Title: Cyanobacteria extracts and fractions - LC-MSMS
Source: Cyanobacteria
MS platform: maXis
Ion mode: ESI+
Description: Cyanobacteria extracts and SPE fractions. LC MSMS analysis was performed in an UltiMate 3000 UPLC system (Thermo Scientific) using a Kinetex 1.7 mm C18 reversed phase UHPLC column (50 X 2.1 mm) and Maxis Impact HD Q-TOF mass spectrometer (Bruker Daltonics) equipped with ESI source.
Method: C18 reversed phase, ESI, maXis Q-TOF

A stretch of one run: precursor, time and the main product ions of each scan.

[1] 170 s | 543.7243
112.061 13
114.066 28
120.056 39
142.064 41
227.986 98
228.990 14
229.984 100
230.987 10
240.131 12
243.119 15
255.983 16
257.980 18
268.117 18
283.979 10
332.683 14
341.690 22
373.068 9
375.069 10
391.189 9
470.188 11
534.719 9
541.308 13

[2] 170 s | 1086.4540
1084.453 89
1086.453 100

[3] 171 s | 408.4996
91.025 21
107.022 17
109.039 85
123.055 17
135.058 32
136.951 75
145.076 17
149.076 16
150.073 15
153.048 18
153.070 15
154.961 31
172.980 14
185.078 17
284.046 16
329.124 100
373.146 16
390.228 15
391.167 16
392.169 14
406.225 13
406.253 20

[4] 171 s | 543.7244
112.061 21
114.066 32
120.056 37
142.064 36
150.071 10
167.062 10
227.987 100
228.991 15
229.985 96
230.985 9
240.131 18
243.120 10
255.983 17
257.981 14
268.116 21
341.689 16
373.068 10
409.202 9
442.236 12
469.184 10
470.185 10
541.309 12

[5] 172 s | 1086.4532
227.986 5
409.203 4
498.101 5
500.097 9
1084.453 92
1086.453 100

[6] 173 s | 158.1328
58.953 6
62.957 5
63.966 19
64.972 5
78.991 100
79.996 7
80.987 5
85.975 15
94.982 16
95.983 6
96.980 5
102.065 6
103.991 8
115.980 12
116.039 5
124.986 11
141.047 5
142.055 7
158.132 24

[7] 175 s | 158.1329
60.982 10
63.966 22
72.908 8
76.971 10
78.991 100
79.993 5
85.974 24
90.919 7
94.981 71
102.066 6
103.987 24
115.032 7
115.981 7
127.032 6
129.046 10
141.047 6
143.960 6
158.133 21

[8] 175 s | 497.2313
140.085 8
150.069 61
151.072 7
168.081 6
271.095 5
274.133 38
275.137 6
280.102 5
314.138 6
336.149 16
336.652 7
359.154 10
416.681 6
438.690 10
439.191 6
447.149 5
447.697 6
448.194 5
475.216 9
488.222 14
488.727 11
497.231 100

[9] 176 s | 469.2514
72.050 14
113.045 13
136.089 76
140.046 49
140.084 94
141.087 22
150.070 100
153.116 25
168.081 61
181.113 16
224.088 18
251.121 16
264.159 12
268.116 30
269.131 20
295.151 16
352.713 19
357.702 34
385.203 13
417.210 39
420.245 12
435.222 18

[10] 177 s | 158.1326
63.966 17
78.991 100
79.994 9
85.974 14
94.980 13
99.966 5
103.985 8
115.029 8
115.980 6
141.047 7
142.053 6
158.133 6

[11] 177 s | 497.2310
140.083 20
150.069 100
151.054 11
151.072 14
167.065 12
168.081 21
170.077 13
215.103 21
274.129 19
295.154 12
308.154 22
326.161 10
327.144 11
336.148 11
359.151 9
417.207 16
420.191 11
447.699 12
475.220 13
475.717 11
488.219 26
497.233 65

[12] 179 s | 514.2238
140.084 6
150.070 57
151.073 8
168.081 6
293.111 5
308.118 33
309.121 8
331.126 5
353.141 11
367.140 5
376.144 8
433.670 5
446.676 5
455.683 9
456.182 6
464.690 5
492.212 8
492.711 7
505.219 19
505.720 13
506.221 5
514.224 100

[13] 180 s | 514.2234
140.084 8
150.069 65
151.073 7
280.103 5
293.109 5
302.114 5
308.118 36
309.121 9
353.141 11
367.142 7
376.146 7
433.668 5
447.153 5
455.681 11
456.183 8
464.688 7
492.209 11
492.708 5
503.189 5
505.218 17
505.720 13
514.223 100

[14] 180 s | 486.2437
70.034 15
120.055 8
140.084 82
141.087 9
150.070 100
151.073 10
168.082 62
170.076 56
215.103 19
220.116 10
224.086 15
243.098 8
268.116 32
269.136 15
295.154 14
298.144 13
334.167 8
374.697 22
375.198 10
383.703 8
417.206 25
435.218 13

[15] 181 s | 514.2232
140.083 8
150.069 73
151.073 8
198.050 28
199.090 16
200.047 23
200.146 7
302.115 7
308.118 44
309.121 8
331.128 7
353.143 12
376.146 11
455.685 9
488.262 16
488.763 19
489.260 13
492.208 11
503.187 7
505.215 14
505.720 11
514.223 100

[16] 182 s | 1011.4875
150.070 1
243.095 1
308.146 1
326.159 2
420.185 1
436.183 1
439.244 1
457.203 1
514.223 5
514.725 4
515.228 1
523.226 1
660.304 1
743.343 1
894.403 1
967.459 2
968.460 1
990.533 1
993.474 2
994.485 2
1008.480 1
1011.487 100

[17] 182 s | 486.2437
70.034 15
120.055 12
140.084 78
141.088 10
150.069 100
167.061 13
168.082 65
169.083 10
170.076 75
215.102 36
220.118 21
224.087 13
243.098 13
268.116 42
269.135 12
295.154 21
298.144 12
374.695 16
375.197 10
383.713 11
417.209 23
435.221 14

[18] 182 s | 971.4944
140.084 13
150.070 34
168.080 15
187.102 7
215.102 22
243.098 53
244.100 7
269.136 17
306.131 20
308.113 8
326.145 7
334.173 6
386.203 6
417.208 14
419.225 12
420.186 100
421.187 26
435.221 28
503.224 9
729.382 7
955.501 6
971.495 9

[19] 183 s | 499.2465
150.070 64
151.073 6
274.131 43
275.135 8
282.119 5
295.124 5
304.131 5
316.149 5
337.109 5
338.165 8
361.168 6
418.691 8
419.195 7
440.705 9
441.208 5
468.230 8
468.729 5
477.232 15
477.736 10
490.243 11
490.742 9
499.246 100

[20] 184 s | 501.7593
142.063 6
150.069 75
151.073 9
273.113 6
274.131 54
275.134 9
282.118 6
316.150 8
338.163 8
338.665 7
361.167 8
418.691 9
419.192 7
440.704 8
468.227 6
477.232 16
477.734 6
490.240 14
490.743 8
499.246 100
499.747 64
500.249 22

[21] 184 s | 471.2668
86.068 10
114.066 19
136.088 66
142.064 43
150.070 100
151.073 9
167.063 11
181.114 33
185.073 16
209.112 15
226.140 11
254.133 10
294.206 11
295.155 24
298.167 16
308.150 35
326.160 19
359.718 25
360.221 12
366.210 10
368.726 12
434.275 10

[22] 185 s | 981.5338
150.070 2
184.033 1
215.102 2
243.098 3
268.115 1
294.133 1
312.145 1
420.185 6
421.190 2
425.234 1
454.148 2
499.251 2
499.750 1
820.423 1
937.508 3
938.508 2
960.481 1
962.509 1
963.534 1
964.541 1
978.517 1
981.533 100

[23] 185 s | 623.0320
289.931 4
331.944 7
351.952 6
393.964 15
413.971 10
415.965 9
455.983 14
457.981 5
475.989 15
477.986 27
540.004 73
541.007 8
558.016 22
623.032 100

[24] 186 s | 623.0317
269.926 4
289.932 7
290.914 4
331.944 10
351.951 7
353.947 4
373.959 4
393.964 19
395.960 4
413.971 12
415.966 11
455.983 16
457.981 6
475.989 18
477.986 31
478.983 3
540.004 81
541.006 10
558.015 28
623.032 100

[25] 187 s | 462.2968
105.043 100
106.046 11
109.074 46
131.062 11
134.072 34
140.083 32
143.064 15
145.078 19
150.070 26
161.075 36
174.108 15
185.076 22
198.111 47
224.130 11
238.142 11
250.105 16
251.125 15
264.163 15
292.157 26
293.162 12
306.170 11
462.297 70

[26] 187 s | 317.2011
84.931 29
91.026 23
105.042 21
107.058 21
109.076 10
117.044 15
119.060 17
131.062 18
133.078 18
135.057 13
145.079 25
157.079 24
159.096 11
161.075 15
161.113 11
162.953 100
171.098 11
173.112 12
180.965 57
198.977 17
216.158 90
217.160 21

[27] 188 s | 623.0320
289.933 4
331.944 8
351.952 6
393.964 14
413.970 9
415.967 11
455.983 13
457.976 4
475.990 15
477.986 27
540.004 72
541.007 9
558.015 24
623.032 100

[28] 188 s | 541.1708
227.986 71
229.985 66
267.095 9
280.100 11
289.106 10
318.119 8
331.126 9
340.131 16
354.132 20
363.137 22
386.031 28
388.030 32
421.136 11
477.174 13
515.192 16
518.161 10
519.157 15
531.165 17
531.664 10
532.166 20
532.666 10
541.171 100

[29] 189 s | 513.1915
114.066 33
120.056 17
142.064 53
150.068 11
167.062 15
170.077 81
171.080 12
187.104 17
215.101 23
224.086 14
227.986 57
229.984 60
243.101 11
268.117 58
298.146 14
356.696 18
361.688 10
370.695 22
373.068 14
391.191 22
409.199 17
511.371 100

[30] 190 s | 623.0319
289.932 4
331.945 8
351.951 6
373.960 4
393.964 17
413.971 10
415.968 10
455.983 15
457.979 5
475.990 16
477.986 29
540.005 82
541.006 10
558.016 25
623.032 100

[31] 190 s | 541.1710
150.069 78
227.986 69
228.988 12
229.984 68
280.102 14
283.139 51
289.107 12
308.117 26
309.123 13
354.130 16
363.136 22
386.034 27
388.031 35
477.178 12
515.195 15
516.241 16
518.155 15
531.668 13
538.253 100
538.753 82
539.252 30
541.173 80

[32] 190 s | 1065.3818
150.068 5
386.206 4
420.186 4
987.452 12
988.455 7
1015.519 4
1061.556 20
1062.557 13
1063.383 91
1063.544 5
1065.382 100

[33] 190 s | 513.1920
150.070 100
151.072 9
158.096 10
170.077 7
273.111 9
308.117 59
309.122 13
333.142 8
355.157 10
378.161 8
395.170 8
435.685 17
436.185 9
457.698 12
485.220 13
485.722 7
494.225 21
494.727 13
507.230 36
507.735 11
508.228 8
511.374 12

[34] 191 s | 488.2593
114.066 25
120.056 8
142.064 44
150.070 100
151.073 12
170.076 49
185.073 13
187.105 8
215.102 28
220.117 8
226.140 16
243.099 13
254.136 11
295.154 19
298.165 20
308.150 31
326.161 18
328.192 12
376.714 20
377.215 11
385.718 9
468.259 10

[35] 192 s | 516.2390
150.069 67
151.073 7
273.112 5
282.120 5
295.126 4
304.132 5
308.118 38
309.121 8
333.142 7
355.157 8
378.160 5
435.685 12
436.187 7
457.699 8
485.219 8
485.721 4
494.225 14
494.728 9
507.230 23
507.736 9
508.232 6
516.239 100

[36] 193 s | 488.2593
114.066 20
140.083 18
142.064 27
150.070 100
151.072 12
167.062 10
168.082 12
170.077 42
185.073 11
187.105 9
215.102 23
226.140 13
243.098 14
251.124 16
254.136 7
274.132 19
295.155 19
298.164 15
308.149 18
326.161 9
328.192 7
376.714 9

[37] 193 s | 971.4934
140.084 18
150.070 19
168.082 32
187.104 7
215.101 18
243.098 46
244.102 7
251.125 85
252.128 15
295.154 8
298.144 5
326.140 13
334.167 13
417.207 49
418.210 11
420.186 100
421.189 29
503.227 22
504.229 8
953.483 27
954.487 16
955.490 5

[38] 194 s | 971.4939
140.084 19
150.069 24
168.081 36
181.078 5
187.106 6
215.102 18
243.098 45
244.102 6
251.125 91
252.129 14
295.154 10
298.144 5
326.140 12
334.167 16
417.207 48
418.209 12
420.187 100
421.189 28
503.225 21
504.228 7
953.485 23
954.486 16

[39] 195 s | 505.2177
70.034 6
140.084 16
150.070 100
151.072 9
168.082 7
181.114 5
264.125 5
271.098 6
284.104 11
293.108 6
308.117 43
309.120 13
335.131 8
344.134 17
358.132 16
367.138 12
446.677 21
447.178 10
455.679 8
496.214 20
496.713 12
505.217 68

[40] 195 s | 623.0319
289.931 4
331.944 8
351.952 6
353.948 4
393.965 15
413.970 10
415.966 10
455.983 14
457.980 5
475.989 17
477.986 32
540.004 75
541.008 8
558.015 26
623.032 100

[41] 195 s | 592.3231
70.034 21
120.056 11
140.084 85
142.065 17
150.069 100
168.082 79
186.093 9
215.102 33
227.987 13
243.097 23
251.124 15
271.117 18
295.153 19
334.165 25
335.168 9
341.197 30
343.208 11
352.182 11
436.238 20
499.770 11
501.770 9
509.787 13

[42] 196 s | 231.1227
65.007 33
79.024 36
91.026 92
93.042 32
95.021 36
95.057 54
103.028 36
105.043 58
107.023 48
109.038 43
115.029 36
117.044 34
119.060 37
121.040 36
123.056 100
128.038 62
129.046 63
131.061 28
141.047 31
142.055 26
143.063 34
155.063 28

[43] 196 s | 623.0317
289.932 5
331.944 8
351.951 5
393.964 17
413.971 10
415.967 10
455.982 16
457.978 4
475.990 17
477.986 30
540.004 77
541.007 9
558.016 26
623.032 100

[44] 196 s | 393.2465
100.085 93
101.088 5
114.102 7
123.057 4
138.068 29
154.101 24
170.097 55
171.101 5
186.130 10
188.034 100
189.039 12
190.031 5
205.062 17
260.153 5
292.177 5
305.095 8
323.106 9

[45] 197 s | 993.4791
150.070 3
215.101 2
243.099 4
251.125 1
295.154 2
308.149 7
326.162 8
327.165 2
420.186 14
421.188 5
439.191 2
439.250 9
440.253 2
533.274 1
733.403 1
834.443 2
876.395 4
877.402 2
975.465 15
976.469 8
977.474 3
993.477 100

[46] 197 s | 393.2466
100.085 97
101.089 6
123.057 4
138.068 26
154.101 25
170.098 56
171.101 7
186.130 13
188.034 100
189.037 11
190.031 4
205.062 16
260.151 4

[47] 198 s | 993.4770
150.070 3
215.102 1
243.099 3
251.125 1
295.153 2
308.150 5
326.161 6
327.164 1
420.186 11
421.189 4
439.190 1
439.249 5
440.255 1
660.302 1
717.325 1
834.444 2
876.397 3
877.402 2
975.468 14
976.470 10
977.469 3
993.476 100

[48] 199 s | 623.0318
289.932 5
290.916 4
312.103 14
331.945 10
351.952 7
393.964 18
413.971 12
415.966 11
455.982 15
457.979 6
475.989 19
477.985 31
478.982 4
540.004 85
541.008 10
558.016 29
623.032 100

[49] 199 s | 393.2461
100.085 94
101.088 6
123.056 7
138.068 23
154.101 24
170.098 54
171.101 7
186.128 12
188.034 100
189.036 14
190.032 4
199.164 4
205.062 18
260.152 7
313.105 4

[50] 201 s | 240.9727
74.901 12
81.040 4
84.930 100
91.027 5
102.943 19
115.030 4
134.956 15
152.969 5
162.954 48
180.965 41

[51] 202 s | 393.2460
100.085 70
101.088 9
105.044 5
114.103 10
121.038 4
138.069 28
154.101 20
157.079 4
170.098 46
171.100 8
186.132 8
188.035 100
189.038 10
205.061 19
355.174 4
391.239 7

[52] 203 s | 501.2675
70.033 10
140.084 51
150.070 100
151.073 9
168.081 25
170.077 19
215.102 14
226.139 9
254.137 10
274.131 33
275.134 8
295.154 8
334.165 22
337.156 11
352.178 8
389.721 17
390.224 9
468.256 8
489.230 8
498.238 49
498.739 40
499.245 12

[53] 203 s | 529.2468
150.070 48
168.082 4
227.987 4
286.122 5
295.127 4
308.118 30
309.120 7
368.165 8
382.160 4
391.168 5
395.173 4
395.672 4
448.693 11
449.195 6
461.701 5
470.705 5
507.237 10
507.738 7
520.242 17
520.743 10
521.246 4
529.247 100

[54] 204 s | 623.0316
289.931 5
331.945 10
351.951 7
353.947 4
373.958 4
393.965 19
413.971 12
415.966 11
455.982 16
457.978 5
475.989 20
477.985 31
478.984 4
540.004 85
541.006 9
558.015 28
623.032 100

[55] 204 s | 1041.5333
181.115 2
209.111 2
215.101 1
227.985 2
308.151 4
326.161 7
327.163 1
439.250 7
440.254 2
464.114 4
465.123 1
466.113 5
467.115 2
498.098 2
500.097 1
880.376 2
951.456 4
952.461 2
997.505 4
1021.448 2
1023.519 2
1041.535 100

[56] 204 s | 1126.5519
334.166 1
420.180 1
421.189 1
967.463 16
968.465 9
969.461 3
1033.366 1
1034.385 1
1108.533 1
1109.543 1
1126.552 100

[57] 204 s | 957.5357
150.070 29
153.117 5
168.081 8
181.114 16
209.111 37
210.112 6
251.124 34
252.129 10
268.116 10
274.131 5
292.157 7
295.153 10
386.201 100
387.202 23
417.208 8
418.210 5
420.185 6
437.234 13
469.237 10
770.414 10
939.518 21
940.528 14

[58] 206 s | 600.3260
70.034 11
120.055 11
140.084 100
141.087 13
150.070 65
151.072 9
168.082 70
169.086 11
178.066 15
206.065 10
223.128 9
251.126 14
295.153 9
297.147 8
325.144 12
334.167 8
436.237 12
438.249 9
438.751 9
526.789 16
527.290 13
600.326 13

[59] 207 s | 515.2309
114.066 6
142.064 6
150.069 87
151.072 10
170.077 7
184.034 9
308.118 46
309.123 7
332.137 6
354.149 13
368.148 9
434.677 8
448.186 6
449.166 9
456.690 13
457.192 10
465.695 8
493.219 10
505.206 9
506.224 19
506.727 14
515.231 100

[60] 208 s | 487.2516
120.056 13
142.100 27
150.070 100
151.073 10
167.061 10
170.076 69
170.096 38
171.079 8
187.106 8
215.101 23
224.088 15
243.100 11
250.104 9
268.115 49
271.152 10
295.154 17
298.144 15
370.712 8
384.711 10
385.210 12
419.224 14
437.235 7
